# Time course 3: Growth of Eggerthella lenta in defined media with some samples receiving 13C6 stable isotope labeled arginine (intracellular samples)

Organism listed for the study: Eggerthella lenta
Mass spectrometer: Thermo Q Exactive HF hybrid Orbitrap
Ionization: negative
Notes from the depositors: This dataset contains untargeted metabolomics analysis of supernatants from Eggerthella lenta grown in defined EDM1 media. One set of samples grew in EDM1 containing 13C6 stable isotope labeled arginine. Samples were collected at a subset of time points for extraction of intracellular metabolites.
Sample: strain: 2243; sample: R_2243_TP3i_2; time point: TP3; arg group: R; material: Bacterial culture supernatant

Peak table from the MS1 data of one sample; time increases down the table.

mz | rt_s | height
378.0510 | 533 | 2.3e4
207.9312 | 533 | 2.2e4
441.5718 | 533 | 1.4e4
204.9322 | 533 | 1.4e4
327.0538 | 533 | 1.3e4
584.1929 | 533 | 1.3e4
165.8945 | 534 | 2.6e4
362.0353 | 534 | 1.7e4
274.8911 | 534 | 1.2e4
225.8974 | 535 | 1.5e4
455.9941 | 535 | 1.4e4
273.8912 | 535 | 4.4e4
167.9973 | 535 | 3.7e4
115.8978 | 535 | 3.2e4
140.9861 | 535 | 2.9e4
316.9094 | 535 | 2.1e4
224.9087 | 535 | 1.8e4
206.9060 | 535 | 1.4e4
85.0044 | 535 | 1.3e4
115.9446 | 537 | 3.0e4
146.9999 | 537 | 2.3e4
189.9317 | 537 | 1.2e4
180.8997 | 538 | 2.5e4
128.9596 | 538 | 2.3e4
113.9890 | 538 | 2.3e4
239.9033 | 538 | 1.6e4
144.9567 | 538 | 1.4e4
197.8900 | 538 | 1.2e4
116.9333 | 538 | 1.2e4
132.8679 | 539 | 6.7e4
195.9059 | 539 | 3.5e4
180.9731 | 539 | 3.1e4
192.9002 | 539 | 2.7e4
148.9702 | 539 | 2.7e4
136.8631 | 539 | 2.2e4
121.9440 | 539 | 2.2e4
159.9392 | 539 | 1.8e4
175.0724 | 539 | 1.7e4
178.9033 | 539 | 1.6e4
140.9175 | 539 | 1.5e4
256.8465 | 539 | 1.5e4
325.8625 | 539 | 1.4e4
99.9259 | 539 | 1.7e5
118.0510 | 539 | 1.7e5
129.9758 | 539 | 1.5e5
113.9263 | 539 | 1.1e5
177.9032 | 539 | 7.9e4
136.8917 | 539 | 6.8e4
119.9470 | 539 | 6.1e4
134.8651 | 539 | 4.9e4
326.9036 | 539 | 4.5e4
207.9187 | 539 | 3.4e4
229.9011 | 539 | 2.6e4
116.9050 | 539 | 2.4e4
394.8910 | 539 | 2.2e4
160.8421 | 539 | 2.2e4
170.8333 | 539 | 2.1e4
285.9088 | 539 | 2.1e4
265.8512 | 539 | 1.9e4
316.9481 | 539 | 1.8e4
189.8581 | 539 | 1.8e4
275.9062 | 539 | 1.5e4
267.8482 | 539 | 1.2e4
213.8799 | 540 | 1.7e5
117.9287 | 540 | 1.6e5
101.9338 | 540 | 8.7e4
223.9087 | 540 | 6.1e4
197.9632 | 540 | 5.7e4
102.9569 | 540 | 3.0e4
187.8611 | 540 | 2.8e4
171.9470 | 540 | 2.7e4
116.9306 | 540 | 2.6e4
135.8948 | 540 | 2.4e4
188.9333 | 540 | 2.3e4
315.8335 | 540 | 2.0e4
335.8915 | 540 | 1.9e4
117.0224 | 540 | 1.9e4
162.8391 | 540 | 1.8e4
294.8311 | 540 | 1.8e4
144.9262 | 540 | 1.6e4
260.9164 | 540 | 1.5e4
317.8305 | 540 | 1.4e4
147.9630 | 540 | 1.4e4
328.9041 | 540 | 1.3e4
128.0375 | 540 | 1.3e4
281.8724 | 540 | 1.2e4
338.8598 | 540 | 1.2e4
116.9515 | 541 | 2.2e4
243.8995 | 541 | 2.1e4
212.1332 | 541 | 1.7e4
144.9550 | 541 | 1.5e4
159.8869 | 541 | 1.3e4
194.9244 | 542 | 2.2e4
422.9541 | 542 | 3.7e4
391.0166 | 542 | 3.2e4
201.9062 | 543 | 5.8e4
258.9160 | 543 | 4.9e4
255.8224 | 543 | 3.3e4
421.0063 | 543 | 1.8e4
113.0076 | 543 | 1.7e4
412.9985 | 543 | 1.6e4
169.8342 | 543 | 1.5e4
214.1311 | 543 | 1.4e4
408.0064 | 543 | 1.2e4
184.9160 | 544 | 2.5e4
248.9606 | 545 | 2.9e4
146.9348 | 545 | 2.2e4
214.8799 | 546 | 3.8e4
219.8456 | 546 | 1.4e4
115.9258 | 547 | 1.4e4
372.0308 | 548 | 1.7e5
248.9220 | 548 | 1.3e5
449.9741 | 548 | 6.7e4
160.9355 | 548 | 5.9e4
448.0262 | 548 | 4.9e4
470.0080 | 548 | 3.6e4
435.0267 | 548 | 2.5e4
199.8512 | 548 | 2.5e4
115.9233 | 548 | 2.5e4
471.9561 | 548 | 2.3e4
221.9030 | 548 | 2.0e4
249.9223 | 548 | 1.5e4
144.9433 | 548 | 1.4e4
99.9259 | 548 | 1.6e5
192.9288 | 548 | 5.2e4
440.0183 | 548 | 4.3e4
121.0295 | 548 | 4.0e4
171.9107 | 548 | 2.2e4
446.1420 | 548 | 1.9e4
143.9156 | 548 | 1.9e4
240.8710 | 548 | 1.7e4
491.9900 | 548 | 1.6e4
207.0512 | 548 | 1.6e4
215.8769 | 549 | 6.6e4
61.9791 | 549 | 3.1e4
148.9188 | 549 | 1.6e4
216.8768 | 549 | 1.3e4
257.8195 | 550 | 3.3e4
181.9473 | 551 | 7.3e4
264.8821 | 551 | 4.1e4
232.9443 | 551 | 3.4e4
153.8686 | 551 | 3.3e4
132.0303 | 552 | 1.2e5
161.9137 | 552 | 7.9e4
336.8877 | 552 | 7.6e4
316.8536 | 552 | 5.6e4
284.9161 | 552 | 5.6e4
179.8921 | 552 | 4.5e4
155.8657 | 552 | 2.4e4
229.9373 | 552 | 1.3e5
210.9625 | 552 | 1.0e5
216.8538 | 552 | 8.1e4
532.8420 | 552 | 6.4e4
346.8430 | 552 | 6.1e4
188.9417 | 552 | 5.5e4
152.0023 | 552 | 5.0e4
390.8710 | 552 | 4.2e4
564.7790 | 552 | 4.0e4
198.9179 | 552 | 3.4e4
185.9475 | 552 | 2.3e4
217.8541 | 552 | 1.8e4
189.9401 | 552 | 1.7e4
88.9881 | 552 | 1.5e4
444.8200 | 553 | 1.4e5
542.7972 | 553 | 8.5e4
166.9750 | 553 | 8.0e4
335.8746 | 553 | 7.2e4
259.8586 | 553 | 5.8e4
387.8465 | 553 | 5.6e4
289.8693 | 553 | 5.1e4
630.8189 | 553 | 4.8e4
446.8207 | 553 | 3.5e4
243.8638 | 553 | 3.4e4
455.8130 | 553 | 3.2e4
639.7663 | 553 | 2.7e4
334.8800 | 553 | 2.6e4
544.7980 | 553 | 2.5e4
662.7561 | 553 | 2.4e4
180.8829 | 553 | 1.9e4
128.0378 | 553 | 1.7e4
125.0356 | 553 | 1.4e4
116.0122 | 553 | 1.3e4
241.8923 | 553 | 1.2e4
102.0197 | 554 | 1.5e5
608.8371 | 554 | 9.9e4
264.9521 | 554 | 4.0e4
728.7963 | 554 | 3.5e4
295.8721 | 554 | 2.7e4
472.8154 | 554 | 2.3e4
640.7740 | 554 | 1.9e4
172.1092 | 554 | 1.8e4
439.8176 | 554 | 1.7e4
126.0308 | 554 | 1.4e4
116.0582 | 554 | 1.4e4
512.8233 | 555 | 1.6e5
73.2313 | 555 | 8.6e4
414.8461 | 555 | 6.3e4
374.8386 | 555 | 3.7e4
277.8614 | 555 | 2.5e4
642.7747 | 555 | 2.4e4
141.0306 | 555 | 2.2e4
212.1311 | 555 | 2.0e4
97.7274 | 555 | 1.8e4
586.8549 | 556 | 1.5e5
62.9637 | 556 | 2.0e4
117.0214 | 556 | 2.0e4
97.7256 | 556 | 1.9e4
130.0509 | 556 | 1.6e5
80.9633 | 556 | 4.1e4
490.8822 | 556 | 2.1e4
782.8089 | 556 | 2.1e4
98.9491 | 556 | 1.8e4
213.0735 | 556 | 1.2e4
158.9254 | 557 | 1.1e5
610.8006 | 557 | 7.7e4
178.9402 | 557 | 6.9e4
88.0041 | 557 | 2.9e4
398.8865 | 557 | 2.5e4
414.8866 | 557 | 1.7e4
176.8906 | 557 | 4.9e4
176.9451 | 557 | 3.0e4
608.9194 | 557 | 1.8e4
231.9249 | 557 | 1.7e4
110.0248 | 557 | 1.3e4
194.9381 | 558 | 1.8e5
194.8951 | 558 | 1.6e5
194.9572 | 558 | 1.0e5
292.8268 | 558 | 7.5e4
194.9549 | 558 | 7.4e4
73.2326 | 558 | 6.0e4
78.9460 | 558 | 5.5e4
292.9430 | 558 | 5.3e4
93.0080 | 558 | 5.0e4
684.8324 | 558 | 4.9e4
292.9391 | 558 | 4.5e4
97.2390 | 558 | 3.3e4
96.7012 | 558 | 3.3e4
804.7911 | 558 | 2.9e4
195.7155 | 558 | 1.8e4
194.1821 | 558 | 1.7e4
376.7865 | 558 | 1.6e4
79.9669 | 558 | 1.5e4
176.9217 | 558 | 1.2e4
90.9876 | 559 | 5.3e4
176.8943 | 559 | 4.0e4
508.9945 | 559 | 3.9e4
233.1547 | 559 | 1.6e4
537.7948 | 559 | 1.2e4
96.9735 | 559 | 1.6e5
116.0717 | 559 | 1.3e5
706.8147 | 559 | 6.1e4
96.9768 | 559 | 5.5e4
91.0203 | 559 | 5.3e4
179.8845 | 559 | 4.6e4
78.9725 | 559 | 4.1e4
194.9326 | 559 | 3.9e4
392.8491 | 559 | 3.4e4
276.8520 | 559 | 3.4e4
357.8357 | 559 | 3.2e4
194.9632 | 559 | 3.1e4
132.9463 | 559 | 2.0e4
141.0015 | 559 | 1.8e4
91.0087 | 559 | 1.4e4
128.0085 | 559 | 1.4e4
198.8934 | 560 | 1.3e5
296.8202 | 560 | 9.3e4
176.9803 | 560 | 4.3e4
428.8567 | 560 | 1.5e4
336.8876 | 561 | 2.1e4
331.1738 | 561 | 2.1e4
668.8169 | 561 | 1.4e4
118.9266 | 561 | 1.3e4
194.9361 | 562 | 7.2e4
98.9559 | 562 | 1.8e4
210.9625 | 563 | 6.1e4
216.8538 | 563 | 5.4e4
114.0196 | 563 | 1.8e4
193.9078 | 563 | 1.5e4
229.9373 | 564 | 8.3e4
233.9300 | 564 | 4.8e4
161.9137 | 564 | 3.5e4
434.8648 | 564 | 2.9e4
238.8978 | 564 | 2.5e4
132.8678 | 564 | 2.3e4
179.8921 | 564 | 1.7e4
466.8019 | 564 | 1.5e4
348.8432 | 564 | 1.4e4
252.0393 | 564 | 1.0e5
233.9360 | 564 | 3.3e4
186.9341 | 564 | 2.3e4
88.9881 | 564 | 1.6e4
544.1734 | 565 | 4.9e4
116.9050 | 565 | 1.6e4
155.0592 | 566 | 3.7e4
241.0920 | 566 | 1.2e5
236.1000 | 566 | 7.9e4
695.4399 | 566 | 6.7e4
179.1245 | 566 | 6.0e4
172.4642 | 566 | 5.9e4
173.7482 | 566 | 5.6e4
148.0438 | 566 | 4.7e4
209.0813 | 566 | 3.3e4
178.0509 | 566 | 2.0e4
93.0458 | 566 | 1.9e4
132.9234 | 566 | 1.8e4
128.0617 | 566 | 1.5e4
114.0560 | 567 | 4.6e4
369.1984 | 567 | 3.7e4
132.0797 | 567 | 3.3e4
129.9363 | 567 | 2.9e4
793.4177 | 567 | 2.3e4
319.0350 | 567 | 1.8e4
116.9961 | 567 | 1.7e4
891.3959 | 567 | 1.6e4
111.0200 | 568 | 1.6e5
130.0509 | 568 | 1.6e5
90.9877 | 568 | 6.3e4
165.0404 | 568 | 5.1e4
584.3240 | 568 | 3.3e4
105.0193 | 568 | 2.2e4
84.0091 | 568 | 1.4e4
128.0083 | 568 | 1.3e4
159.0663 | 568 | 1.3e4
85.0044 | 568 | 1.2e4
173.1145 | 568 | 1.3e5
132.0302 | 568 | 9.3e4
118.9267 | 568 | 3.7e4
116.9513 | 568 | 2.3e4
91.0001 | 568 | 2.1e4
74.0248 | 568 | 1.9e4
739.2655 | 568 | 1.8e4
117.0421 | 568 | 1.7e4
165.0200 | 568 | 1.5e4
718.2844 | 568 | 1.2e4
641.1479 | 569 | 7.9e4
565.1522 | 569 | 4.0e4
467.1758 | 569 | 2.4e4
137.0356 | 569 | 1.9e4
115.8976 | 569 | 1.2e4
259.0226 | 570 | 3.5e4
334.0772 | 570 | 2.5e4
369.0585 | 570 | 1.6e5
96.9875 | 570 | 1.3e5
96.9736 | 570 | 5.2e4
303.1313 | 570 | 3.5e4
739.1257 | 570 | 3.5e4
663.1300 | 570 | 2.9e4
761.1069 | 570 | 1.6e4
143.9519 | 570 | 1.3e4
229.9373 | 571 | 1.4e5
142.9751 | 571 | 7.8e4
391.0407 | 571 | 7.2e4
293.0635 | 571 | 6.7e4
565.0128 | 571 | 6.1e4
188.9416 | 571 | 6.0e4
489.0175 | 571 | 5.7e4
248.9219 | 571 | 5.5e4
362.8756 | 571 | 4.6e4
210.9626 | 571 | 3.0e4
237.8977 | 571 | 2.7e4
88.9881 | 571 | 2.4e4
194.9005 | 571 | 2.3e4
171.9106 | 571 | 2.1e4
157.9313 | 571 | 1.8e4
371.0062 | 571 | 1.8e4
117.0433 | 571 | 1.7e4
272.0654 | 571 | 1.7e4
191.0197 | 571 | 1.6e4
203.9369 | 571 | 1.6e4
212.1335 | 571 | 1.6e4
142.9442 | 571 | 1.5e4
520.9549 | 571 | 1.4e4
356.9994 | 571 | 1.3e4
128.0627 | 571 | 1.2e4
116.0589 | 571 | 1.2e4
586.9949 | 572 | 4.0e4
134.8946 | 572 | 3.0e4
184.9856 | 572 | 3.0e4
327.0330 | 572 | 2.5e4
684.9717 | 572 | 2.4e4
243.0751 | 572 | 1.7e4
662.9901 | 572 | 1.3e4
510.9999 | 573 | 1.4e4
117.9287 | 573 | 1.4e5
390.9007 | 573 | 2.6e4
196.9509 | 573 | 2.4e4
194.9425 | 573 | 2.0e4
116.9968 | 573 | 1.9e4
193.0700 | 573 | 1.7e4
145.0982 | 574 | 3.0e4
116.9053 | 574 | 2.2e4
174.0884 | 575 | 8.5e4
229.0596 | 575 | 8.1e4
96.9860 | 575 | 5.4e4
231.0079 | 575 | 4.5e4
61.9796 | 575 | 2.9e4
214.0051 | 575 | 2.5e4
140.9861 | 575 | 1.9e4
316.0218 | 575 | 1.8e4
85.0044 | 575 | 1.6e4
